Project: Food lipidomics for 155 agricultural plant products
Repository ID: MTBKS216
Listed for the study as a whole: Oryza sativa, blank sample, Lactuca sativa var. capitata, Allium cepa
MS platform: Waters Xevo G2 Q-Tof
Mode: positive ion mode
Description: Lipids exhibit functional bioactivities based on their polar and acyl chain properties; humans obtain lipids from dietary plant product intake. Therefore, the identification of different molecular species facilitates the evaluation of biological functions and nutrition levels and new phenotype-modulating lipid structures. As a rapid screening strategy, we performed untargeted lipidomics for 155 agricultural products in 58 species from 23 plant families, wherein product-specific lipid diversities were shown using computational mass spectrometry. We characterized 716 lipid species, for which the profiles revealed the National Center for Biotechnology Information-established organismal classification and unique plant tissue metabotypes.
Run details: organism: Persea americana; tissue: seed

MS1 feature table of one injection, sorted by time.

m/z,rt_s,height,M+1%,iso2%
279.167,345,3.3e2,-,-
199.168,345,6.3e2,-,-
726.664,345,6.0e2,67,-
873.640,345,5.5e2,-,-
1097.837,345,5.4e2,-,-
758.559,345,1.2e3,-,-
856.655,345,9.2e2,-,-
427.378,345,5.7e2,-,-
870.699,345,5.3e2,-,-
959.771,345,3.9e2,-,-
664.581,345,1.2e3,-,-
710.662,345,8.3e2,-,-
978.764,345,6.8e2,-,-
666.595,345,6.0e2,-,-
783.580,345,5.2e2,-,-
895.704,346,1.1e3,-,-
169.132,346,7.1e2,-,-
978.737,346,5.7e2,55,-
883.706,346,3.8e2,-,-
665.602,346,5.7e2,64,-
392.287,346,5.6e2,-,-
857.638,346,4.8e2,-,-
167.039,346,3.8e2,-,-
758.606,346,3.4e2,-,-
898.713,346,9.1e2,-,-
183.147,346,4.6e2,-,-
1022.821,346,4.5e2,-,-
760.587,347,1.4e3,-,-
1021.800,347,1.1e3,100,-
128.106,347,7.7e2,-,-
188.961,347,6.1e2,-,-
1063.830,347,5.6e2,-,-
858.643,347,4.4e2,-,-
875.681,347,4.0e2,-,-
887.587,347,3.8e2,-,-
1052.756,347,3.3e2,-,-
1046.779,347,8.0e2,77,-
151.119,347,5.6e2,-,-
710.687,347,5.2e2,-,-
896.711,347,4.2e2,-,-
874.654,347,4.2e2,-,-
944.738,347,3.6e2,-,-
910.664,347,3.6e2,-,-
863.628,347,3.4e2,-,-
664.592,347,1.4e3,38,-
759.574,347,1.0e3,-,-
856.641,347,6.3e2,-,-
1051.728,347,5.9e2,-,-
1027.764,347,4.0e2,-,-
383.366,347,3.7e2,-,-
868.698,347,5.8e2,-,-
1034.796,347,5.5e2,-,-
887.555,347,4.9e2,-,-
301.220,347,3.5e2,-,-
688.481,348,5.2e2,-,-
869.690,348,3.9e2,-,-
762.596,348,3.4e2,-,-
758.572,348,1.8e3,-,-
786.589,348,7.8e2,-,-
1096.838,348,7.1e2,-,-
785.593,348,5.8e2,-,-
816.705,348,3.4e2,-,-
139.123,348,3.4e2,-,-
885.736,349,4.0e2,-,-
756.564,349,5.3e2,-,-
692.521,349,4.4e2,-,-
696.632,349,3.6e2,-,-
714.507,349,3.5e2,-,-
847.648,349,1.3e3,-,-
1096.819,349,1.0e3,67,-
887.566,349,8.0e2,55,-
716.544,349,6.8e2,-,-
817.673,349,4.0e2,-,-
383.370,349,3.7e2,-,-
1030.767,349,3.5e2,-,-
149.927,350,9.6e2,-,-
816.648,350,9.3e2,-,-
836.636,350,8.6e2,-,-
840.671,350,4.5e2,65,-
697.591,350,3.4e2,-,-
724.599,350,3.3e2,-,-
784.599,350,1.1e3,-,-
786.600,350,8.1e2,-,-
782.583,350,6.8e2,-,-
816.669,350,7.1e2,-,-
139.126,350,4.6e2,-,-
837.601,350,4.5e2,-,-
1026.765,350,4.1e2,-,-
872.625,350,3.5e2,65,-
656.581,350,7.1e2,-,-
682.602,350,6.2e2,-,-
716.524,350,5.7e2,-,-
392.282,350,5.2e2,-,-
695.587,350,5.1e2,-,-
1004.799,350,4.4e2,-,-
692.642,351,4.3e2,-,-
171.147,351,6.7e2,-,-
856.694,351,5.4e2,-,-
279.159,351,5.4e2,-,-
837.651,351,3.8e2,-,-
371.312,351,3.3e2,-,-
872.647,351,6.8e2,-,-
1123.842,351,4.4e2,-,-
835.642,351,1.0e3,-,-
785.576,351,5.6e2,-,-
761.590,352,1.2e3,-,-
655.639,352,6.4e2,-,-
770.647,352,4.6e2,-,-
111.090,352,3.5e2,-,-
668.572,352,4.6e2,-,-
655.563,352,1.5e3,-,-
170.128,352,1.4e3,-,-
844.696,352,9.8e2,-,-
654.632,352,8.2e2,-,-
925.739,352,5.5e2,-,-
338.348,352,4.1e2,-,-
802.631,352,1.7e3,-,-
873.738,352,3.4e2,-,-
190.957,353,1.7e3,-,-
1097.811,353,4.2e2,-,-
682.563,353,3.6e2,-,-
761.220,353,3.5e2,-,-
149.023,353,9.1e2,-,-
832.710,353,5.0e2,-,-
870.699,353,4.6e2,-,-
824.600,353,4.4e2,-,-
787.601,353,4.3e2,-,-
784.587,353,1.1e3,-,-
854.729,353,5.7e2,-,-
829.663,353,4.0e2,-,-
195.119,353,3.7e2,-,-
758.221,354,1.7e3,-,-
759.222,354,1.4e3,-,-
183.149,354,5.4e2,-,-
816.682,354,5.2e2,-,-
128.108,354,4.7e2,-,-
706.629,354,4.7e2,-,-
125.108,354,3.8e2,-,-
758.233,354,1.6e3,-,-
758.198,354,7.0e2,-,-
723.633,354,6.2e2,-,-
690.509,354,5.8e2,-,-
718.537,354,5.2e2,-,-
783.570,354,4.8e2,-,-
427.381,354,4.7e2,-,-
139.125,354,3.7e2,-,-
640.581,354,9.1e2,-,-
828.648,354,8.5e2,48,-
796.668,354,4.6e2,-,-
760.226,354,1.1e3,-,-
831.678,354,7.5e2,-,-
759.572,354,5.6e2,-,-
810.680,354,3.3e2,-,-
782.568,355,1.2e3,-,-
1030.788,355,3.9e2,-,-
966.733,355,3.5e2,-,-
884.743,355,9.9e2,-,-
877.641,355,9.1e2,-,-
766.667,355,6.9e2,-,-
690.522,355,5.7e2,-,-
814.631,355,5.7e2,-,-
843.662,355,4.5e2,-,-
169.134,356,8.3e2,-,-
714.494,356,4.7e2,-,-
836.705,356,4.3e2,-,-
854.710,356,1.8e3,67,-
912.728,356,6.9e2,-,-
928.760,356,4.9e2,-,-
667.625,357,1.6e3,-,-
728.671,357,1.2e3,-,-
877.624,357,9.4e2,-,-
899.766,357,7.1e2,-,-
870.714,357,1.2e3,-,-
758.567,357,1.2e3,-,-
945.580,357,7.7e2,-,-
728.694,357,7.0e2,-,-
696.659,357,3.6e2,-,-
870.724,358,1.0e3,-,-
872.620,358,7.1e2,61,-
998.800,358,7.0e2,21,-
926.744,358,6.8e2,66,-
716.517,358,4.6e2,-,-
425.287,359,9.7e2,-,-
863.674,359,7.2e2,-,-
761.593,359,4.8e2,-,-
944.770,359,4.3e2,-,-
845.676,359,4.2e2,-,-
787.605,359,4.1e2,-,-
821.677,359,3.7e2,-,-
1004.760,359,3.6e2,-,-
784.587,359,1.1e3,-,-
898.740,359,1.1e3,67,-
886.736,359,1.1e3,87,-
931.753,359,4.2e2,-,-
884.725,360,7.9e2,-,-
690.528,360,6.4e2,-,-
871.736,360,4.9e2,-,-
783.586,360,4.1e2,-,-
874.734,360,3.6e2,-,-
980.758,361,1.1e3,-,-
786.597,361,8.2e2,-,-
383.349,361,3.5e2,-,-
870.653,361,3.5e2,-,-
392.292,361,5.6e2,-,-
927.744,362,6.1e2,-,-
872.739,362,6.1e2,-,-
832.711,362,5.4e2,-,-
167.031,362,4.7e2,-,-
692.630,362,6.7e2,-,-
383.370,362,4.0e2,-,-
842.672,362,3.9e2,-,-
1006.781,363,1.4e3,51,-
149.930,363,1.1e3,-,-
782.579,363,9.1e2,35,-
698.261,363,7.3e2,-,-
823.652,363,7.2e2,66,-
279.157,363,6.8e2,-,-
706.595,363,6.7e2,-,-
699.264,363,5.4e2,-,-
831.702,363,5.2e2,-,-
190.959,363,7.8e2,-,-
1194.872,363,4.1e2,-,-
882.703,363,3.7e2,-,-
872.721,363,3.7e2,78,-
966.772,363,3.4e2,-,-
854.655,363,3.4e2,-,-
700.248,363,6.5e2,-,-
786.608,363,6.0e2,-,-
707.604,363,8.0e2,-,-
207.158,363,4.9e2,-,-
850.633,364,1.1e3,37,21
1007.778,364,9.3e2,-,-
760.574,364,8.5e2,-,-
820.709,364,4.5e2,-,-
927.760,364,4.1e2,-,-
301.215,364,4.0e2,-,-
167.036,364,4.0e2,-,-
690.516,364,3.9e2,-,-
128.107,364,3.8e2,-,-
818.674,364,1.7e3,-,-
1023.809,364,5.9e2,-,-
858.743,364,3.3e2,-,-
188.958,364,1.3e3,-,-
842.657,364,7.3e2,-,-
930.754,364,3.4e2,-,-
149.932,364,8.8e2,-,-
946.777,364,5.3e2,-,-
832.694,364,5.1e2,-,-
1007.800,365,6.8e2,-,-
279.161,365,4.1e2,-,-
817.640,365,3.9e2,-,-
859.725,365,3.9e2,-,-
1024.832,365,3.7e2,-,-
391.284,365,1.6e3,-,-
692.616,365,8.5e2,-,-
129.103,365,5.6e2,-,-
688.487,366,4.0e2,-,-
699.638,366,3.4e2,-,-
149.024,366,1.0e3,-,-
819.704,366,5.8e2,-,-
856.722,366,3.7e2,-,-
139.124,366,3.6e2,-,-
850.645,366,9.6e2,-,-
1220.868,366,6.9e2,-,-
125.104,366,6.8e2,-,-
1006.814,366,5.8e2,-,-
842.668,366,3.8e2,-,-
690.641,366,3.3e2,-,-
170.131,366,1.2e3,-,-
849.657,366,8.4e2,-,-
900.740,366,8.2e2,-,-
830.643,366,5.7e2,-,-
128.107,366,4.4e2,-,-
851.638,366,3.4e2,-,-
171.150,367,7.9e2,-,-
726.699,367,4.4e2,-,-
698.665,367,1.0e3,-,-
759.572,367,7.3e2,-,-
926.766,367,6.9e2,-,-
900.705,367,3.9e2,-,-
199.173,367,3.5e2,-,-
816.644,367,1.5e3,-,-
785.589,367,6.6e2,-,-
1006.778,367,6.5e2,-,-
758.573,368,1.1e3,-,-
907.753,368,3.3e2,-,-
392.280,368,6.1e2,-,-
167.032,368,4.4e2,-,-
817.660,368,1.1e3,-,-
846.712,368,9.7e2,-,-
760.594,368,6.9e2,-,-
1221.897,368,4.0e2,-,-
830.666,368,3.8e2,-,-
920.757,368,3.6e2,-,-
926.747,369,8.8e2,-,-
698.670,369,6.2e2,65,-
835.729,370,6.9e2,-,-
835.694,370,8.3e2,-,-
690.505,370,7.3e2,-,-
847.736,370,5.5e2,-,-
888.758,370,4.6e2,-,-
888.718,370,4.6e2,-,-
903.735,370,4.5e2,-,-
889.735,370,4.1e2,50,-
402.294,370,4.0e2,-,-
301.216,370,3.4e2,-,-
398.387,371,1.5e3,-,-
716.522,371,6.2e2,-,-
853.630,371,5.1e2,-,-
1196.872,371,4.0e2,-,-
874.754,371,1.1e3,63,40
857.674,371,5.7e2,-,-
903.755,371,5.1e2,-,-
856.721,371,4.5e2,-,-
1007.775,371,4.1e2,-,-
759.589,371,3.5e2,-,-
870.696,372,9.4e2,-,-
111.091,372,7.0e2,-,-
784.578,372,6.6e2,-,-
401.295,372,1.1e3,-,-
786.608,372,6.0e2,-,-
854.630,372,5.8e2,-,-
710.675,372,5.3e2,-,-
874.643,372,4.1e2,-,-
1023.822,372,3.3e2,-,-
926.760,373,7.8e2,-,-
968.768,373,7.0e2,32,-
758.564,373,9.7e2,-,-
946.769,373,7.3e2,-,-
906.710,373,4.8e2,-,-
171.146,374,6.4e2,-,-
871.700,374,4.9e2,-,-
885.694,374,3.3e2,-,-
279.160,374,4.5e2,-,-
928.733,374,4.1e2,-,-
149.020,375,8.0e2,-,-
167.037,375,6.7e2,-,-
139.119,375,5.5e2,-,-
169.136,375,5.4e2,-,-
902.768,375,6.1e2,-,-
900.755,376,1.8e3,-,-
392.281,376,5.2e2,-,-
427.385,376,5.0e2,-,-
884.657,376,3.6e2,-,-
718.550,376,3.5e2,-,-
1222.921,376,3.4e2,-,-
864.656,377,1.5e3,73,-
982.798,377,5.1e2,-,-
926.744,377,3.3e2,-,-
928.778,378,1.3e3,-,-
879.669,378,8.5e2,-,-
784.592,378,8.3e2,40,-
865.682,378,6.3e2,-,-
886.750,378,5.7e2,-,-
338.341,378,4.1e2,-,-
170.128,378,1.0e3,-,-
901.772,378,4.7e2,-,-
758.575,379,1.0e3,-,-
570.517,379,7.3e2,-,-
931.756,379,5.7e2,-,-
956.785,379,5.0e2,-,-
183.145,379,5.0e2,-,-
902.751,379,4.9e2,-,-
873.736,379,4.3e2,-,-
929.756,379,1.1e3,-,-
984.811,379,4.1e2,-,-
887.757,379,4.0e2,-,-
251.182,379,3.4e2,-,-
761.601,379,3.3e2,-,-
951.759,380,4.8e2,-,-
831.678,380,1.2e3,-,-
881.650,380,5.2e2,-,-
782.556,380,5.1e2,-,-
870.714,380,4.4e2,-,-
968.787,380,4.2e2,-,-
114.092,380,4.1e2,-,-
933.745,380,3.9e2,-,-
1008.799,380,4.7e2,-,-
716.531,380,3.4e2,-,-
784.582,381,7.2e2,-,-
759.573,381,5.2e2,-,-
279.158,381,5.2e2,-,-
392.284,381,4.8e2,-,-
928.764,381,1.7e3,76,41
933.709,381,7.8e2,-,-
188.962,381,6.7e2,-,-
632.602,381,5.3e2,-,-
397.388,381,4.4e2,-,-
870.692,381,6.8e2,-,-
782.583,381,5.7e2,-,-
111.087,381,5.3e2,-,-
969.793,381,5.2e2,-,-
1008.828,381,3.3e2,92,-
1196.880,381,4.3e2,-,-
760.595,382,1.3e3,-,-
682.675,382,1.1e3,-,-
171.148,382,7.9e2,-,-
697.498,382,5.6e2,-,-
970.816,382,4.4e2,-,-
683.669,382,3.8e2,-,-
